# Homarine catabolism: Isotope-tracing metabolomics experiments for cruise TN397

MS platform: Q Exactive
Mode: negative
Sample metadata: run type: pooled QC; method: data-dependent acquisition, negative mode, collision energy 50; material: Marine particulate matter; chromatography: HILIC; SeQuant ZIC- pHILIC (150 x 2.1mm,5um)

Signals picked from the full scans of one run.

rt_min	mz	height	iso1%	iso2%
1.32	237.036	1.8e5	-	-
1.32	221.155	8.1e4	-	-
1.32	273.003	7.6e4	-	-
1.32	61.017	4.7e5	-	-
1.32	269.213	9.0e4	-	-
1.34	185.154	3.1e5	-	-
1.34	205.123	7.2e4	-	-
1.34	333.208	2.1e5	-	-
1.34	323.223	8.2e4	-	-
1.35	82.029	4.3e5	-	-
1.35	349.202	9.0e4	-	-
1.36	263.166	1.1e5	-	-
1.36	377.234	9.5e4	-	-
1.37	61.001	1.7e5	-	-
1.37	179.071	1.3e5	-	-
1.37	118.991	2.0e5	-	-
1.38	162.982	5.4e5	-	-
1.38	61.036	9.3e4	-	-
1.39	169.123	1.2e5	-	-
1.39	96.959	5.5e5	-	-
1.39	187.133	1.1e5	-	-
1.39	61.996	3.4e5	-	-
1.39	148.952	8.0e4	-	-
1.40	213.149	8.4e4	-	-
1.40	167.107	7.9e4	-	-
1.40	105.982	8.8e4	-	-
1.40	173.046	7.4e4	-	-
1.41	61.001	3.7e5	-	-
1.41	248.765	9.4e4	-	-
1.41	249.178	7.5e4	-	-
1.41	123.067	1.4e5	-	-
1.41	104.024	1.2e5	-	-
1.41	205.159	1.1e5	-	-
1.41	313.145	8.8e4	-	-
1.42	61.115	2.5e5	-	-
1.42	173.118	2.0e5	-	-
1.42	155.107	1.7e5	-	-
1.42	74.993	7.4e4	-	-
1.42	156.616	7.2e4	-	-
1.42	165.091	8.2e4	-	-
1.43	173.005	1.2e5	-	-
1.43	199.134	9.3e4	-	-
1.43	80.964	4.4e5	-	-
1.43	122.035	3.3e5	-	-
1.43	177.091	3.2e5	13	-
1.43	221.082	1.0e5	-	-
1.43	109.051	7.6e4	-	-
1.44	110.043	8.8e4	-	-
1.44	188.093	8.2e4	-	-
1.45	89.023	8.4e4	-	-
1.46	199.097	9.5e4	-	-
1.46	351.218	1.2e5	-	-
1.47	118.040	4.8e5	-	-
1.47	123.055	4.3e5	-	-
1.47	319.140	3.4e5	16	-
1.47	107.024	2.7e5	-	-
1.47	61.115	2.2e5	-	-
1.47	225.007	1.7e5	-	-
1.47	208.990	7.6e4	-	-
1.48	61.017	4.3e5	-	-
1.48	114.935	2.3e5	-	-
1.48	159.102	1.2e5	-	-
1.50	141.091	2.2e5	-	-
1.51	163.076	1.5e5	-	-
1.51	173.023	1.4e5	-	-
1.51	183.102	8.0e4	-	-
1.51	80.964	3.9e5	-	-
1.51	179.034	1.3e5	-	-
1.51	311.187	7.7e4	-	-
1.52	109.941	1.0e5	-	-
1.53	243.171	1.4e5	-	-
1.54	80.964	4.0e5	-	-
1.54	210.059	7.7e4	-	-
1.55	214.968	1.6e5	-	-
1.55	185.118	8.0e4	-	-
1.55	96.959	4.6e5	-	-
1.55	122.035	4.4e5	-	-
1.55	108.056	3.7e5	-	-
1.55	135.067	3.5e5	-	-
1.55	112.051	3.0e5	-	-
1.55	84.019	2.1e5	-	-
1.55	94.040	1.4e5	-	-
1.55	112.040	1.3e5	-	-
1.55	110.071	1.1e5	-	-
1.55	127.050	1.1e5	-	-
1.55	126.066	1.1e5	-	-
1.55	149.082	9.5e4	-	-
1.55	137.046	9.0e4	-	-
1.55	179.057	8.6e4	-	-
1.55	140.046	8.3e4	-	-
1.55	151.062	7.9e4	-	-
1.55	139.050	7.7e4	-	-
1.57	61.115	2.5e5	-	-
1.57	141.000	9.1e4	-	-
1.57	105.982	9.1e4	-	-
1.57	159.007	2.1e5	-	-
1.57	212.236	1.5e5	-	-
1.57	185.082	1.0e5	-	-
1.57	249.178	8.4e4	-	-
1.57	248.766	8.4e4	-	-
1.57	106.097	7.3e4	-	-
1.58	131.035	4.9e5	9	-
1.58	90.009	3.5e5	-	-
1.58	186.078	2.5e5	15	-
1.58	177.078	2.0e5	-	-
1.58	89.013	1.9e5	-	-
1.58	162.078	1.6e5	-	-
1.58	160.062	1.1e5	-	-
1.58	165.019	1.1e5	-	-
1.58	161.046	1.1e5	-	-
1.58	148.062	1.1e5	-	-
1.58	117.020	1.0e5	-	-
1.58	151.039	9.7e4	-	-
1.58	158.046	8.5e4	-	-
1.58	106.098	7.8e4	-	-
1.58	191.093	7.8e4	-	-
1.58	123.055	4.8e5	-	-
1.58	146.071	1.9e5	-	-
1.58	173.083	1.7e5	-	-
1.58	198.059	1.7e5	-	-
1.58	161.083	1.5e5	-	-
1.58	198.078	1.3e5	-	-
1.58	215.074	1.3e5	-	-
1.58	107.037	1.2e5	-	-
1.58	95.060	1.0e5	-	-
1.58	110.043	1.0e5	-	-
1.58	165.077	9.9e4	-	-
1.58	200.094	8.5e4	-	-
1.58	96.959	4.7e5	-	-
1.58	197.081	3.0e5	13	-
1.58	242.176	2.5e5	20	-
1.58	157.010	9.9e4	-	-
1.58	190.073	9.6e4	-	-
1.59	201.149	8.5e4	-	-
1.61	82.029	4.7e5	-	-
1.61	149.046	1.7e5	-	-
1.61	76.003	7.6e4	-	-
1.61	171.102	3.8e5	11	-
1.61	111.055	3.8e5	-	-
1.61	137.940	3.6e5	-	-
1.61	96.056	2.8e5	-	-
1.61	123.067	1.3e5	-	-
1.61	98.035	1.1e5	-	-
1.61	117.020	9.1e4	-	-
1.61	173.118	8.3e4	-	-
1.62	114.935	2.1e5	-	-
1.62	165.040	2.0e5	-	-
1.62	92.032	1.1e5	-	-
1.63	145.086	1.6e5	-	-
1.63	208.015	8.0e4	-	-
1.63	61.001	2.5e5	-	-
1.64	229.156	1.5e5	-	-
1.64	214.082	9.6e4	-	-
1.66	112.985	2.0e5	-	-
1.66	134.071	1.6e5	-	-
1.66	300.182	1.2e5	-	-
1.68	227.092	3.2e5	11	-
1.70	82.029	5.1e5	-	-
1.71	102.055	1.4e5	-	-
1.71	100.039	9.8e4	-	-
1.72	61.002	1.2e5	-	-
1.72	99.008	8.8e4	-	-
1.72	248.765	8.4e4	-	-
1.72	154.087	7.8e4	-	-
1.72	114.935	1.9e5	-	-
1.73	165.055	8.4e4	-	-
1.74	255.087	2.2e5	-	-
1.74	114.935	2.1e5	-	-
1.75	224.985	1.4e5	-	-
1.75	61.996	3.1e5	-	-
1.76	199.007	9.1e4	-	-
1.76	96.959	4.3e5	-	-
1.76	61.017	3.7e5	-	-
1.76	137.023	2.4e5	-	-
1.76	248.766	1.0e5	-	-
1.76	179.038	8.1e4	-	-
1.78	82.029	4.9e5	-	-
1.78	80.964	3.9e5	-	-
1.78	122.035	3.7e5	-	-
1.78	76.987	2.3e5	-	-
1.78	129.055	2.1e5	-	-
1.78	61.002	8.7e4	-	-
1.78	117.020	8.7e4	-	-
1.78	105.982	7.5e4	-	-
1.79	183.102	1.2e5	13	-
1.80	160.083	7.2e4	-	-
1.80	160.087	1.2e5	-	-
1.81	61.016	3.9e5	-	-
1.81	180.033	7.5e4	-	-
1.82	98.955	2.5e5	-	-
1.82	61.996	2.4e5	-	-
1.82	163.039	9.6e4	-	-
1.82	114.935	2.0e5	-	-
1.82	61.002	1.2e5	-	-
1.82	81.045	5.4e5	-	-
1.82	122.035	2.5e5	-	-
1.82	305.124	1.0e5	-	-
1.83	171.011	4.8e5	-	-
1.84	121.029	1.5e5	-	-
1.84	81.045	5.2e5	-	-
